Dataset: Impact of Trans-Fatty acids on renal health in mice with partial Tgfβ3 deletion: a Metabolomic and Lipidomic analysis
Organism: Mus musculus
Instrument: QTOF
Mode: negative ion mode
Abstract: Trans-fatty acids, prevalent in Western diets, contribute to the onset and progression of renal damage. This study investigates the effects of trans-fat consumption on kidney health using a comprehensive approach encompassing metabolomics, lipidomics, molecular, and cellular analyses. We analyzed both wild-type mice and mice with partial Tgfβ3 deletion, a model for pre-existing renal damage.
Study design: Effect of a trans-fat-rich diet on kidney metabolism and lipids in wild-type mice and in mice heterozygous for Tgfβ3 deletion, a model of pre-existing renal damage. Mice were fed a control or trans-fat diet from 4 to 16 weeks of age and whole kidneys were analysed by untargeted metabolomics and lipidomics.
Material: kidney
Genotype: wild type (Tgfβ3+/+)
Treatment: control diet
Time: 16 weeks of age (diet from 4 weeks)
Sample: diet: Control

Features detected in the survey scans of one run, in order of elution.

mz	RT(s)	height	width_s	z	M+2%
118.980	1082	1.1e3	14	-	-
202.929	1083	1.1e3	106	-	-
803.575	1083	1.1e3	20	-	-
353.864	1083	1.1e3	10	-	-
248.965	1083	1.0e3	18	-	-
977.587	1084	2.7e3	27	-	-
976.584	1084	2.4e3	28	-	-
966.101	1084	1.7e3	6	-	-
863.685	1084	1.3e3	30	-	-
136.863	1084	1.1e3	13	-	-
967.633	1085	1.2e3	25	-	-
792.609	1086	1.5e3	68	-	-
772.584	1086	1.2e3	16	-	-
901.652	1086	1.0e3	15	-	-
962.605	1087	1.4e3	34	-	-
771.639	1087	1.2e3	22	-	-
978.591	1088	1.4e3	39	1	-
900.650	1090	2.5e3	28	-	-
90.998	1090	1.3e3	84	-	-
222.973	1092	1.0e3	16	-	-
488.832	1093	1.1e3	36	-	-
413.003	1095	2.6e3	392	-	-
872.681	1095	1.5e3	14	-	-
778.429	1095	1.1e3	10	-	-
757.501	1096	1.1e3	17	-	-
826.678	1096	1.0e3	7	-	-
776.430	1098	2.5e3	15	-	-
858.620	1098	1.9e3	7	-	-
786.458	1098	1.8e3	13	1	-
766.400	1098	1.3e3	17	-	-
768.398	1098	1.2e3	9	-	-
1052.691	1099	1.0e3	20	-	-
777.521	1100	1.2e3	11	-	-
166.995	1100	1.2e3	33	-	-
597.010	1101	1.5e3	186	-	-
816.416	1102	2.2e3	13	1	68
826.445	1103	3.9e3	14	1	45
807.521	1103	1.7e3	12	1	-
535.020	1103	1.2e3	125	-	-
400.974	1103	1.1e3	40	-	-
836.473	1104	2.6e3	13	1	-
282.009	1104	1.2e3	132	-	-
300.937	1104	1.1e3	60	-	-
235.999	1105	1.0e3	13	-	-
218.883	1106	2.1e3	7	-	-
755.492	1106	1.4e3	11	-	-
1042.122	1110	2.2e3	195	-	-
255.942	1112	1.7e3	255	-	-
129.936	1112	1.0e3	27	-	-
301.932	1113	2.1e3	309	-	-
1096.192	1113	1.7e3	220	-	-
1104.137	1113	1.5e3	160	-	-
429.048	1113	1.3e3	167	-	-
207.920	1113	1.2e3	21	-	-
340.857	1113	1.0e3	45	-	-
1100.146	1114	2.2e3	174	-	-
239.905	1114	1.1e3	63	-	-
188.934	1115	1.5e3	73	-	-
369.012	1115	1.4e3	298	-	-
467.917	1116	1.5e3	344	-	-
522.992	1116	1.4e3	204	-	-
834.675	1117	2.1e3	24	-	-
356.029	1117	1.9e3	187	-	-
598.008	1117	1.4e3	250	-	-
993.648	1117	1.3e3	64	-	-
340.985	1118	2.2e3	444	-	-
797.656	1118	1.2e3	52	-	-
211.919	1118	1.1e3	52	-	-
1005.608	1119	1.3e3	42	-	-
667.065	1119	1.3e3	273	-	-
465.920	1120	2.1e3	245	-	-
709.610	1121	1.4e3	10	-	-
281.984	1121	1.3e3	22	-	-
266.969	1121	1.1e3	129	-	-
955.603	1121	1.1e3	9	-	-
201.896	1121	1.0e3	21	-	-
926.665	1122	2.8e3	60	-	-
781.509	1122	2.2e3	12	-	-
357.027	1122	1.2e3	85	-	-
1025.587	1122	1.2e3	56	1	-
646.615	1123	1.2e3	7	-	-
957.601	1123	1.1e3	37	-	-
1112.172	1124	2.6e3	191	-	-
783.515	1124	1.9e3	13	1	-
812.475	1124	1.7e3	16	1	-
792.416	1124	1.6e3	12	1	69
802.445	1125	3.0e3	10	1	42
1003.603	1125	2.9e3	61	-	-
1110.174	1125	2.7e3	188	-	-
927.669	1125	1.3e3	58	-	-
117.935	1126	1.1e3	10	-	-
1002.598	1127	2.2e3	67	-	-
988.619	1127	1.4e3	61	1	-
267.935	1127	1.3e3	236	-	-
1111.174	1128	2.6e3	195	-	-
248.963	1129	1.3e3	50	-	-
139.890	1129	1.2e3	34	-	-
236.969	1130	1.1e3	128	-	-
340.204	1131	1.3e3	259	-	-
456.007	1132	1.3e3	299	-	-
382.988	1132	1.3e3	364	-	-
668.619	1132	1.1e3	6	-	-
130.942	1133	1.1e3	18	-	-
877.701	1134	2.8e3	40	1	-
1098.187	1135	1.5e3	186	1	-
295.992	1136	3.0e3	421	-	-
518.036	1137	1.5e3	368	-	-
991.605	1137	1.0e3	18	-	-
117.935	1139	1.1e3	18	-	-
709.610	1140	2.0e3	13	-	-
860.635	1140	1.2e3	33	-	-
859.523	1140	1.1e3	8	-	-
183.923	1140	1.1e3	11	-	-
682.592	1141	1.5e3	8	-	-
913.662	1141	1.2e3	48	-	-
1115.147	1142	1.8e3	168	-	-
646.615	1142	1.5e3	13	-	-
847.680	1143	1.9e3	53	-	-
142.993	1143	1.1e3	57	-	-
1124.170	1144	3.5e3	188	-	-
710.617	1144	1.3e3	13	-	-
712.646	1145	3.6e3	11	1	-
431.978	1145	1.2e3	99	-	-
188.948	1145	1.1e3	30	-	-
1101.145	1147	2.1e3	160	-	-
779.540	1148	1.6e3	12	1	-
158.939	1148	1.2e3	35	-	-
142.897	1148	1.2e3	59	-	-
342.844	1148	1.2e3	134	-	-
746.046	1148	1.1e3	93	-	-
765.624	1148	1.1e3	15	-	-
307.969	1149	1.5e3	312	-	-
198.892	1149	1.1e3	16	-	-
171.875	1149	1.1e3	22	-	-
1127.168	1150	2.1e3	185	-	-
980.937	1150	1.2e3	143	-	-
1103.141	1151	1.7e3	167	-	-
377.949	1151	1.3e3	303	-	-
474.192	1152	1.1e3	30	-	-
330.954	1154	2.4e3	139	-	-
374.955	1157	3.6e3	275	-	-
1097.193	1157	2.0e3	177	-	-
368.006	1158	1.4e3	362	-	-
1113.171	1159	1.6e3	180	-	-
744.050	1159	1.5e3	421	-	-
207.920	1160	1.6e3	53	-	-
1102.142	1161	2.3e3	171	-	-
329.958	1161	1.7e3	257	-	-
300.936	1161	1.1e3	78	-	-
216.873	1161	1.1e3	12	-	-
480.882	1162	1.1e3	20	-	-
461.001	1162	1.1e3	115	-	-
414.005	1162	1.1e3	114	-	-
398.034	1164	1.4e3	315	-	-
353.860	1164	1.4e3	78	-	-
117.935	1165	1.1e3	15	-	-
1116.141	1167	2.1e3	173	-	-
371.959	1167	1.2e3	98	-	-
1114.152	1168	2.1e3	187	-	-
449.971	1170	2.3e3	284	-	-
670.030	1170	1.9e3	400	-	-
1117.141	1170	1.4e3	172	1	-
183.923	1170	1.2e3	28	-	-
110.982	1170	1.1e3	113	-	-
145.897	1171	1.2e3	5	-	-
158.940	1171	1.1e3	4	-	-
256.935	1172	2.3e3	386	-	-
248.882	1173	1.4e3	70	-	-
871.688	1173	1.0e3	24	-	-
201.895	1174	1.2e3	111	-	-
1125.171	1175	3.4e3	183	-	-
448.976	1175	1.9e3	275	-	-
395.982	1175	1.1e3	118	-	-
668.056	1175	1.1e3	53	-	-
666.006	1176	1.1e3	95	-	-
1126.169	1178	3.5e3	183	-	-
800.510	1178	1.1e3	12	-	-
609.037	1178	1.0e3	11	-	-
814.489	1179	3.0e3	12	1	-
794.432	1179	2.9e3	13	1	85
790.480	1179	1.1e3	6	-	-
862.699	1180	2.1e3	41	-	-
799.670	1181	1.1e3	42	-	-
1005.618	1182	2.9e3	48	1	-
523.989	1182	1.8e3	231	-	-
188.947	1182	1.4e3	22	-	-
805.069	1182	1.2e3	136	-	-
652.081	1184	1.2e3	240	-	-
929.684	1184	1.1e3	37	-	-
1027.601	1184	1.1e3	34	-	-
1004.613	1185	2.4e3	45	-	-
990.634	1185	1.6e3	44	1	-
995.663	1185	1.4e3	44	1	-
1007.623	1186	1.2e3	48	-	-
918.670	1187	3.0e3	19	1	31
1128.167	1187	1.6e3	197	-	-
327.185	1187	1.0e3	26	-	-
785.531	1188	1.7e3	20	-	-
684.607	1188	1.4e3	7	-	-
861.540	1188	1.3e3	7	-	-
